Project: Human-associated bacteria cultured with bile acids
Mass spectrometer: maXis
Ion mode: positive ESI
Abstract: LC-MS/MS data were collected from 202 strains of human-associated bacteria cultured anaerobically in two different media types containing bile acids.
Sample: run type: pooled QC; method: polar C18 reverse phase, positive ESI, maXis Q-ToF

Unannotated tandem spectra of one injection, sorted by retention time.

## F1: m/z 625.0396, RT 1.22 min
331.954 <2>
393.972 <3>
413.977 <2>
475.991 <3>
477.989 <5>
540.006 <13>
541.007 <2>
558.015 <4>
622.029 <100>
623.032 <17>

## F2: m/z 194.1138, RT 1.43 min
98.061 <6>
104.950 <5>
107.049 <37>
107.068 <9>
108.050 <6>
112.096 <5>
113.939 <5>
122.084 <6>
134.927 <5>
135.044 <100>
136.046 <14>
170.960 <6>
176.068 <6>
194.114 <9>

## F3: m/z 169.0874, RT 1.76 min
79.056 <10>
84.044 <7>
84.959 <100>
85.961 <6>
86.017 <7>
101.939 <8>
102.969 <9>
120.981 <7>
122.082 <7>

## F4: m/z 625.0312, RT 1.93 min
393.971 <3>
415.972 <2>
455.984 <2>
475.993 <3>
477.989 <4>
540.005 <12>
558.017 <3>
622.029 <100>
623.034 <18>

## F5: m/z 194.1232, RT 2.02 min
80.058 <8>
82.933 <6>
88.012 <7>
100.945 <6>
107.049 <79>
108.051 <9>
124.110 <9>
135.044 <100>
136.048 <13>
149.111 <7>
153.064 <9>
160.910 <8>
168.922 <7>
170.964 <8>

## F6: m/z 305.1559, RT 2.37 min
84.079 <14>
90.975 <10>
101.990 <10>
120.078 <8>
121.028 <8>
171.036 <10>
196.000 <7>
214.913 <10>
218.944 <8>
221.014 <8>
234.902 <7>
247.112 <8>
289.044 <9>
305.156 <100>

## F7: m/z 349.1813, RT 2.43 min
86.966 <7>
110.059 <8>
140.073 <9>
163.986 <9>
180.937 <8>
186.904 <7>
188.953 <8>
195.049 <12>
227.038 <9>
256.906 <8>
275.057 <8>
330.851 <8>
331.948 <14>
349.181 <100>

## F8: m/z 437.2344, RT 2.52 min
197.964 <9>
220.028 <11>
224.989 <8>
225.085 <8>
294.901 <8>
303.355 <11>
309.209 <7>
326.164 <9>
326.365 <8>
336.788 <10>
349.386 <9>
373.020 <11>
380.007 <8>
437.231 <100>

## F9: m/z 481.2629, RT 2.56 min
84.080 <15>
162.916 <17>
221.865 <13>
258.874 <11>
270.187 <14>
270.919 <11>
318.869 <10>
331.885 <11>
340.839 <12>
350.859 <14>
355.927 <13>
360.926 <12>
402.069 <11>
481.263 <100>

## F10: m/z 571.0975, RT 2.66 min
226.025 <3>
279.090 <6>
293.014 <15>
294.015 <3>
301.072 <100>
302.074 <15>
303.069 <5>
363.009 <3>

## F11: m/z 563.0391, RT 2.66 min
124.083 <17>
156.011 <78>
186.036 <18>
204.041 <27>
279.093 <83>
280.093 <16>
293.014 <100>
294.016 <30>
295.009 <16>
308.980 <29>
311.019 <15>
326.991 <35>
345.012 <26>
363.011 <56>

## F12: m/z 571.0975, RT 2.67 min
204.041 <2>
226.026 <3>
279.091 <8>
293.015 <17>
294.014 <2>
295.015 <2>
301.073 <100>
302.076 <13>
303.067 <4>

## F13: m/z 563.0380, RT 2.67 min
108.044 <15>
156.012 <86>
204.043 <29>
255.097 <12>
279.093 <61>
285.174 <11>
293.013 <100>
294.002 <14>
308.982 <32>
311.020 <19>
344.998 <36>
363.007 <33>
491.793 <12>
498.065 <14>

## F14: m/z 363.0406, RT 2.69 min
83.060 <32>
93.059 <32>
179.994 <29>
186.039 <35>
231.998 <27>
271.962 <32>
279.094 <40>
283.052 <36>
292.048 <35>
301.071 <50>
317.038 <100>
335.060 <36>
336.048 <60>
353.055 <82>

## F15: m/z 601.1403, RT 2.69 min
120.079 <12>
136.078 <15>
279.092 <12>
301.083 <11>
323.056 <100>
323.134 <10>
324.057 <14>
329.077 <10>
336.188 <10>
345.003 <13>
383.036 <13>
437.691 <14>
483.270 <14>
486.968 <10>

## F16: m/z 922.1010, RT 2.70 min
169.129 <9>
235.105 <8>
301.074 <100>
316.988 <6>
323.055 <22>
431.696 <6>
467.223 <6>
590.290 <7>
604.973 <6>
644.026 <8>
673.332 <9>
696.887 <7>
810.337 <8>
813.356 <6>

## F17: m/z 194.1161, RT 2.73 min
82.935 <6>
98.059 <11>
107.047 <39>
108.051 <5>
135.043 <100>
136.014 <7>
136.045 <6>
137.044 <6>
140.949 <5>
160.905 <5>
170.960 <5>
174.905 <7>
184.910 <5>
194.118 <5>

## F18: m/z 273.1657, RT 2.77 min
84.958 <27>
86.100 <14>
92.048 <38>
108.044 <100>
110.044 <9>
110.063 <25>
115.959 <8>
156.010 <37>
158.001 <12>
223.985 <9>
224.022 <8>
250.943 <10>
265.039 <9>
273.169 <13>

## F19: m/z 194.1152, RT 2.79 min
92.906 <2>
98.057 <4>
98.986 <4>
100.072 <5>
107.049 <39>
125.069 <4>
128.973 <4>
135.043 <100>
151.105 <4>
160.028 <4>
169.926 <3>
194.115 <14>

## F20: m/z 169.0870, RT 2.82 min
76.925 <4>
78.999 <4>
84.958 <100>
88.954 <12>
97.077 <6>
102.974 <4>
105.070 <6>
106.990 <6>
125.985 <7>
130.007 <7>
152.974 <5>

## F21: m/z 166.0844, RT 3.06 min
84.959 <100>
102.968 <13>
103.057 <19>
110.973 <7>
120.080 <30>
121.082 <6>
125.985 <9>
138.968 <10>

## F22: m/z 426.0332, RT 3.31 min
107.061 <9>
108.044 <23>
116.025 <7>
156.010 <100>
156.084 <11>
158.005 <8>
214.904 <8>
248.050 <12>
290.867 <8>
311.020 <8>
312.014 <7>
329.020 <14>
335.969 <8>
356.204 <9>

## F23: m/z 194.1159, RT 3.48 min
84.958 <4>
95.049 <5>
107.048 <50>
114.913 <4>
129.019 <4>
131.041 <5>
135.045 <100>
136.051 <6>
140.920 <5>
142.018 <4>
148.106 <5>
164.154 <6>
165.904 <5>
194.114 <13>

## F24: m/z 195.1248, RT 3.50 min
77.035 <6>
84.959 <7>
85.942 <5>
98.061 <11>
107.049 <38>
107.086 <6>
110.973 <6>
112.115 <6>
134.924 <6>
135.044 <100>
136.044 <15>
149.909 <7>
181.925 <6>
190.955 <9>

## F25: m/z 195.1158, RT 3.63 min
91.058 <10>
105.032 <7>
107.048 <38>
108.055 <8>
113.962 <7>
124.094 <7>
124.108 <7>
134.940 <6>
134.964 <6>
135.044 <100>
136.048 <18>
140.951 <6>
169.013 <7>
174.970 <7>

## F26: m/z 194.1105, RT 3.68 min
83.950 <6>
91.050 <5>
96.985 <3>
105.071 <4>
107.048 <56>
116.966 <4>
135.044 <100>
135.099 <6>
136.046 <4>
137.015 <3>
137.055 <7>

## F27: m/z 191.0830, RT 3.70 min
88.949 <5>
97.007 <5>
101.959 <7>
104.998 <5>
107.050 <9>
114.918 <5>
151.049 <5>
165.068 <5>
166.073 <5>
173.068 <6>
176.056 <5>
178.074 <7>
189.069 <37>
191.086 <100>

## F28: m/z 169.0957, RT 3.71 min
82.065 <10>
83.050 <6>
84.960 <100>
92.896 <5>
96.995 <7>
102.970 <7>
105.945 <10>
115.005 <7>
139.057 <10>

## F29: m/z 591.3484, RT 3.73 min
117.071 <4>
158.965 <3>
178.080 <5>
179.080 <4>
205.096 <3>
233.131 <23>
234.132 <4>
278.190 <100>
279.169 <5>
279.196 <21>
280.199 <6>
305.128 <4>
332.889 <3>
398.793 <3>

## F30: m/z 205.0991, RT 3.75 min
84.959 <10>
117.073 <6>
128.061 <8>
139.951 <5>
145.061 <5>
148.896 <5>
150.898 <6>
165.065 <7>
180.079 <5>
190.075 <10>
198.014 <7>
202.079 <59>
203.084 <100>
205.099 <34>

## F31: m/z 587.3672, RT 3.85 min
105.069 <18>
125.070 <8>
132.090 <7>
167.938 <9>
178.078 <7>
233.132 <100>
234.136 <15>
294.188 <35>
295.187 <7>
322.131 <7>
416.825 <9>
449.903 <8>
470.765 <7>
498.952 <9>

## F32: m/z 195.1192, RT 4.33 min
76.970 <6>
91.052 <7>
97.041 <10>
97.066 <9>
98.975 <11>
103.087 <4>
107.049 <99>
132.885 <7>
134.899 <6>
135.045 <100>
136.044 <27>
150.111 <9>
154.072 <8>
162.925 <11>

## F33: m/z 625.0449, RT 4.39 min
331.954 <4>
413.977 <2>
415.972 <3>
455.989 <3>
475.993 <4>
477.987 <5>
540.005 <17>
558.017 <5>
622.029 <100>
623.031 <20>

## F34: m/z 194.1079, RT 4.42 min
84.959 <3>
92.901 <3>
93.068 <5>
106.069 <4>
107.049 <70>
108.054 <9>
118.932 <4>
126.122 <3>
135.043 <100>
136.047 <11>
154.076 <2>
166.026 <5>

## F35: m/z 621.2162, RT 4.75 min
311.949 <9>
322.105 <82>
323.108 <14>
331.950 <19>
351.959 <10>
393.969 <26>
413.975 <18>
415.974 <13>
455.986 <30>
475.993 <27>
477.991 <43>
540.003 <100>
541.013 <9>
558.017 <42>

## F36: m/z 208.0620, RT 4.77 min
88.990 <57>
98.060 <44>
123.079 <62>
138.124 <39>
149.057 <49>
150.106 <30>
151.043 <53>
151.067 <79>
184.116 <100>
197.055 <66>

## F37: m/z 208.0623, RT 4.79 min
84.053 <32>
84.964 <32>
107.004 <33>
125.008 <32>
163.003 <26>
163.079 <27>
169.087 <32>
184.118 <100>
184.962 <27>
185.030 <31>
185.119 <31>
186.967 <27>
192.106 <30>
198.027 <33>

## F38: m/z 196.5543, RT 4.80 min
74.975 <33>
92.056 <37>
107.053 <39>
123.094 <27>
125.073 <32>
135.043 <100>
136.046 <31>
152.092 <38>
169.136 <48>
173.008 <45>
174.971 <42>
186.148 <33>
188.926 <44>
194.119 <34>

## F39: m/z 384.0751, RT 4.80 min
268.104 <11>
276.095 <10>
280.066 <27>
292.082 <26>
298.075 <17>
310.077 <10>
310.089 <11>
316.089 <34>
322.104 <100>
323.113 <16>
334.093 <10>
335.091 <12>
346.095 <22>
384.078 <76>

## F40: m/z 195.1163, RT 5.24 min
91.058 <8>
101.948 <8>
107.049 <39>
118.960 <6>
120.078 <5>
121.089 <8>
124.116 <6>
135.044 <100>
137.049 <6>
172.027 <6>

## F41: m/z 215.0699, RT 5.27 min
84.996 <100>
103.007 <29>
125.982 <26>
132.925 <36>
140.923 <22>
153.128 <23>
155.007 <25>
158.930 <24>
171.047 <23>
184.110 <43>
186.050 <39>
194.077 <21>
211.102 <22>
212.108 <73>

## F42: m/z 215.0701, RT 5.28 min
84.995 <14>
98.986 <18>
103.005 <48>
107.061 <18>
125.988 <16>
139.035 <16>
140.061 <14>
160.992 <13>
167.073 <13>
190.055 <44>
194.957 <21>
195.063 <17>
211.986 <19>
212.110 <100>

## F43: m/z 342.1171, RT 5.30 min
84.982 <5>
228.930 <5>
268.096 <100>
269.099 <14>
298.078 <9>
314.087 <14>
319.099 <13>
328.101 <73>
333.115 <27>
334.094 <11>
337.127 <5>
338.934 <5>
340.136 <22>
342.117 <70>

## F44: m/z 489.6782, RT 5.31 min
268.096 <9>
305.082 <3>
314.087 <11>
319.097 <10>
328.102 <35>
329.105 <3>
333.112 <35>
334.113 <3>
342.117 <100>
343.120 <11>
344.115 <2>
388.105 <3>
489.678 <9>

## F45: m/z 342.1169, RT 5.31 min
121.104 <4>
240.072 <4>
268.097 <100>
269.100 <15>
286.107 <9>
298.072 <5>
314.085 <22>
316.092 <5>
319.097 <8>
328.102 <25>
333.114 <10>
334.096 <9>
340.132 <12>
342.116 <24>

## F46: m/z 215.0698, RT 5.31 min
82.980 <17>
84.997 <26>
103.006 <36>
121.013 <18>
147.000 <12>
167.049 <12>
171.135 <16>
184.113 <34>
190.047 <48>
204.064 <19>
204.187 <21>
206.065 <16>
212.108 <100>
213.111 <14>

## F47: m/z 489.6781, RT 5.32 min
268.096 <13>
269.099 <2>
305.081 <4>
314.086 <13>
319.097 <12>
328.102 <38>
329.104 <4>
333.113 <38>
334.115 <4>
342.117 <100>
343.120 <11>
344.114 <2>
388.106 <3>
489.677 <11>

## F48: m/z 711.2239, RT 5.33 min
336.121 <16>
337.122 <4>
370.062 <3>
388.072 <4>
398.091 <70>
399.094 <18>
416.102 <100>
417.104 <21>
418.101 <4>
711.228 <3>

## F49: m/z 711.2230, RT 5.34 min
334.095 <3>
336.120 <15>
337.124 <3>
346.095 <3>
370.059 <3>
388.073 <2>
398.091 <63>
399.094 <12>
400.097 <3>
416.101 <100>
417.104 <15>
418.104 <4>
711.233 <3>

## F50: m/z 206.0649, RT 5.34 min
82.979 <22>
84.959 <37>
84.995 <59>
103.005 <100>
132.075 <19>
149.129 <21>
165.113 <20>
171.026 <19>
181.044 <43>
184.113 <51>
190.048 <31>
199.092 <24>
200.055 <19>
204.068 <29>

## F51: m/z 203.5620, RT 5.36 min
103.007 <78>
103.062 <10>
117.056 <17>
167.079 <12>
168.082 <15>
184.111 <100>
187.111 <14>

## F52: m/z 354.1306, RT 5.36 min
212.108 <6>
268.097 <100>
269.101 <16>
276.090 <7>
280.064 <10>
294.101 <7>
298.075 <12>
314.087 <27>
316.087 <14>
319.098 <10>
328.102 <25>
333.112 <7>
334.097 <27>
342.118 <15>

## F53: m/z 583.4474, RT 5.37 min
91.979 <5>
270.315 <100>
271.317 <28>
296.880 <4>
336.121 <18>
337.123 <7>
357.032 <4>
389.113 <4>
406.080 <4>
413.970 <5>
474.907 <4>
475.782 <4>
487.792 <5>
558.022 <4>

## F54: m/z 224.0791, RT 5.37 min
84.999 <88>
90.976 <64>
103.007 <48>
114.958 <86>
116.969 <70>
117.072 <50>
131.977 <100>
134.917 <53>
139.025 <53>
148.962 <50>
176.980 <53>
186.108 <59>
199.178 <62>
207.035 <78>

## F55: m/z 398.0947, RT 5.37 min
258.080 <25>
268.098 <52>
276.093 <31>
280.066 <21>
294.100 <21>
298.073 <44>
316.087 <75>
317.086 <16>
334.095 <100>
336.119 <63>
337.125 <21>
370.058 <21>
388.067 <23>
398.091 <57>

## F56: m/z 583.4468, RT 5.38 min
164.923 <5>
252.897 <5>
262.927 <7>
266.989 <7>
268.261 <6>
270.315 <100>
271.325 <18>
275.009 <6>
288.931 <5>
336.121 <53>
337.129 <6>
358.045 <5>
440.044 <7>
516.247 <6>

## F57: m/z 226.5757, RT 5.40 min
84.960 <31>
84.996 <100>
90.976 <28>
98.959 <28>
111.078 <31>
113.962 <41>
131.972 <34>
183.086 <34>
191.028 <37>
204.062 <34>
206.254 <48>
212.079 <31>
213.065 <34>
215.067 <33>

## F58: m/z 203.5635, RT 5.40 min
84.959 <6>
84.993 <28>
89.020 <12>
97.992 <9>
103.007 <9>
134.983 <11>
146.085 <10>
164.033 <10>
168.082 <10>
184.110 <100>
185.117 <10>
190.047 <11>
196.111 <5>

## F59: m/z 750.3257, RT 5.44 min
90.975 <3>
158.962 <2>
336.120 <100>
337.122 <14>
437.192 <16>
438.194 <6>

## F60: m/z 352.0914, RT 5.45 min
184.109 <7>
258.078 <6>
268.096 <100>
269.098 <18>
280.061 <6>
298.074 <9>
305.081 <13>
314.088 <27>
316.086 <20>
319.094 <7>
328.103 <26>
333.114 <9>
334.098 <32>
342.119 <32>

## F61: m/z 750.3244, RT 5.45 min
336.120 <100>
337.122 <21>
338.126 <3>
437.194 <21>
438.194 <4>
439.199 <3>

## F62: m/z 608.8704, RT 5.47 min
200.952 <24>
226.960 <11>
253.113 <7>
318.953 <6>
336.118 <100>
337.121 <33>
345.884 <8>
347.857 <6>
354.911 <7>
389.145 <7>
416.108 <12>
437.202 <7>
530.070 <7>
535.308 <8>

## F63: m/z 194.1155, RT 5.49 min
77.036 <6>
85.943 <7>
86.062 <8>
95.046 <15>
98.060 <8>
107.048 <15>
111.059 <5>
114.032 <6>
121.025 <12>
124.085 <7>
124.109 <5>
135.043 <100>
144.018 <5>
149.062 <12>

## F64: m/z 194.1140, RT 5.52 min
84.960 <6>
92.899 <6>
95.048 <11>
103.008 <9>
104.011 <6>
105.069 <9>
107.049 <48>
132.917 <6>
135.044 <100>
135.088 <6>
137.053 <8>
144.962 <5>
150.065 <7>
194.117 <11>

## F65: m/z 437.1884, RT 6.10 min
121.099 <100>
124.947 <67>
166.943 <75>
170.086 <81>
194.975 <65>
224.054 <67>
228.928 <58>
242.865 <79>
260.918 <58>
290.202 <50>
292.886 <46>
371.023 <62>
376.287 <83>
386.208 <65>

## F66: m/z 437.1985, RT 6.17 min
90.977 <10>
123.078 <8>
156.958 <5>
176.969 <8>
228.979 <10>
231.096 <8>
266.894 <7>
266.918 <6>
299.099 <9>
303.119 <16>
321.154 <7>
394.296 <8>
437.193 <100>

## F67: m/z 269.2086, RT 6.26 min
88.065 <70>
132.990 <100>
135.114 <88>
163.074 <78>
177.016 <90>
180.117 <56>
184.116 <80>
186.895 <88>
256.115 <72>
265.995 <42>
267.089 <46>

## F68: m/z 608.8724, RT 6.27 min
90.976 <16>
174.952 <7>
184.882 <7>
200.950 <100>
226.948 <17>
227.951 <8>
237.003 <6>
269.215 <9>
299.192 <7>
329.232 <6>
402.043 <8>
440.866 <6>
462.894 <7>
549.209 <7>

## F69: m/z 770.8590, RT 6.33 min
90.976 <14>
158.965 <16>
198.956 <11>
226.950 <24>
228.962 <12>
323.077 <7>
362.923 <17>
372.910 <8>
408.962 <7>
437.195 <100>
438.199 <14>
454.854 <7>
528.058 <8>
650.823 <8>

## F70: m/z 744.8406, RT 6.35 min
140.066 <9>
158.966 <11>
200.950 <100>
226.950 <23>
264.934 <14>
273.001 <9>
278.903 <10>
280.895 <11>
290.294 <14>
333.045 <12>
334.949 <11>
336.925 <18>
377.231 <11>
438.197 <9>

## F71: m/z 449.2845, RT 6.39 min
125.094 <8>
130.962 <6>
156.076 <9>
171.027 <10>
179.109 <8>
233.092 <7>
238.003 <10>
242.909 <6>
261.145 <9>
316.228 <10>
348.104 <8>
385.270 <6>
391.191 <12>
449.286 <100>

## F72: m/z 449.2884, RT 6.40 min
95.049 <7>
107.969 <7>
128.953 <13>
141.070 <5>
182.950 <8>
184.880 <5>
232.108 <7>
258.027 <5>
277.138 <6>
312.126 <5>
332.186 <5>
379.239 <8>
447.300 <5>
449.288 <100>

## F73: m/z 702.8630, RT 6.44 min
90.976 <15>
136.083 <9>
158.959 <19>
200.949 <14>
226.951 <100>
252.874 <8>
360.318 <8>
362.850 <8>
362.928 <11>
365.141 <21>
366.147 <7>
430.934 <8>
432.875 <13>
701.290 <8>

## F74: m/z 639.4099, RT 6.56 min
200.951 <21>
226.951 <30>
228.135 <10>
298.994 <11>
301.139 <100>
302.140 <10>
303.150 <9>
304.147 <11>
322.020 <9>
336.919 <13>
382.103 <9>
438.189 <9>
507.033 <11>
639.402 <51>

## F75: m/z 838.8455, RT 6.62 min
158.963 <10>
184.076 <8>
198.954 <9>
226.952 <100>
277.023 <8>
336.924 <12>
362.925 <40>
378.911 <7>
422.815 <9>
432.845 <8>
445.283 <10>
498.815 <12>
598.788 <9>
824.808 <9>

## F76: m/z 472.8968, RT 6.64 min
90.976 <28>
200.954 <100>
203.936 <11>
247.071 <18>
269.248 <17>
279.119 <15>
286.303 <12>
318.290 <13>
336.924 <15>
391.203 <8>
397.264 <12>
469.477 <9>

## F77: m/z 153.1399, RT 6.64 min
82.065 <6>
96.080 <12>
98.060 <8>
108.072 <4>
111.092 <8>
112.097 <5>
123.089 <5>
125.107 <11>
153.137 <100>

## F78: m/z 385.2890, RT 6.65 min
163.107 <79>
184.891 <53>
217.102 <68>
243.049 <83>
255.098 <100>
314.335 <51>
325.170 <62>
329.148 <70>
344.350 <66>
346.186 <66>
369.166 <96>

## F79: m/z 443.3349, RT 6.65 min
128.953 <21>
172.011 <7>
185.053 <7>
222.883 <5>
329.185 <4>
332.260 <4>
439.522 <3>
441.218 <4>
441.288 <5>
443.336 <100>

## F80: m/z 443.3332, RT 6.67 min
135.117 <6>
172.112 <7>
212.215 <12>
224.875 <7>
311.175 <7>
368.131 <5>
377.239 <6>
386.304 <7>
407.252 <5>
441.238 <6>
443.334 <100>

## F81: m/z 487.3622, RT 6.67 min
90.977 <8>
128.954 <6>
158.960 <20>
165.091 <6>
200.206 <7>
228.230 <17>
233.157 <7>
283.262 <28>
284.227 <11>
311.296 <15>
353.820 <6>
484.476 <15>
485.473 <16>
487.362 <100>

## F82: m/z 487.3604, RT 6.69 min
90.976 <11>
158.962 <6>
200.202 <11>
228.230 <19>
229.229 <9>
230.234 <6>
252.929 <6>
255.230 <5>
256.260 <5>
269.137 <9>
283.267 <6>
284.812 <8>
399.171 <5>
487.363 <100>

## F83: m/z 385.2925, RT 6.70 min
97.048 <8>
109.065 <9>
159.117 <6>
261.031 <7>
275.004 <6>
295.153 <10>
299.125 <6>
317.204 <4>
319.004 <6>
383.272 <5>
385.292 <100>

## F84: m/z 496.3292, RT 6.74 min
90.976 <50>
92.981 <5>
158.964 <61>
165.123 <6>
212.237 <5>
226.875 <6>
226.951 <100>
240.988 <8>
289.151 <7>
311.299 <6>
362.321 <5>
429.156 <5>
493.215 <7>
496.329 <26>

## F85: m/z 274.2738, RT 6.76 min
80.058 <6>
88.077 <9>
89.022 <6>
91.053 <4>
95.046 <7>
100.073 <7>
106.085 <13>
123.129 <8>
184.885 <5>
212.238 <6>
233.132 <5>
256.267 <16>
259.030 <6>
274.271 <100>

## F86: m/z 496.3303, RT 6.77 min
83.060 <35>
90.976 <53>
153.018 <9>
158.964 <100>
174.959 <12>
181.080 <8>
226.875 <7>
226.950 <99>
235.128 <7>
241.271 <7>
243.847 <7>
264.868 <9>
281.163 <8>
496.326 <31>

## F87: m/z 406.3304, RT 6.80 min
80.056 <6>
90.975 <17>
99.045 <7>
164.105 <5>
170.050 <6>
193.159 <9>
200.950 <9>
250.175 <5>
287.085 <6>
337.237 <5>
359.190 <9>
362.282 <6>
375.307 <6>
406.329 <100>

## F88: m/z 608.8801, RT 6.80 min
90.977 <15>
158.961 <4>
184.891 <4>
193.138 <4>
200.953 <100>
226.954 <5>
234.911 <4>
283.285 <4>
284.865 <4>
311.286 <6>
336.925 <22>
337.925 <4>
429.087 <4>
605.411 <6>

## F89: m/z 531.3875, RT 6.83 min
90.975 <4>
113.060 <5>
119.084 <5>
158.963 <11>
226.951 <9>
227.190 <4>
262.186 <5>
283.261 <46>
284.264 <6>
311.304 <9>
410.318 <5>
468.180 <4>
471.163 <6>
531.384 <100>

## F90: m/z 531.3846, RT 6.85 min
90.976 <13>
144.112 <4>
149.142 <6>
158.963 <17>
190.929 <13>
226.953 <4>
241.242 <4>
260.058 <4>
283.262 <19>
284.274 <13>
302.865 <4>
311.293 <6>
514.569 <5>
531.386 <100>

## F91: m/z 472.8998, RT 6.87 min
90.980 <7>
128.957 <7>
158.962 <5>
184.889 <6>
200.954 <100>
231.902 <7>
241.235 <7>
294.979 <7>
309.008 <6>
417.332 <5>
471.265 <5>
471.330 <58>
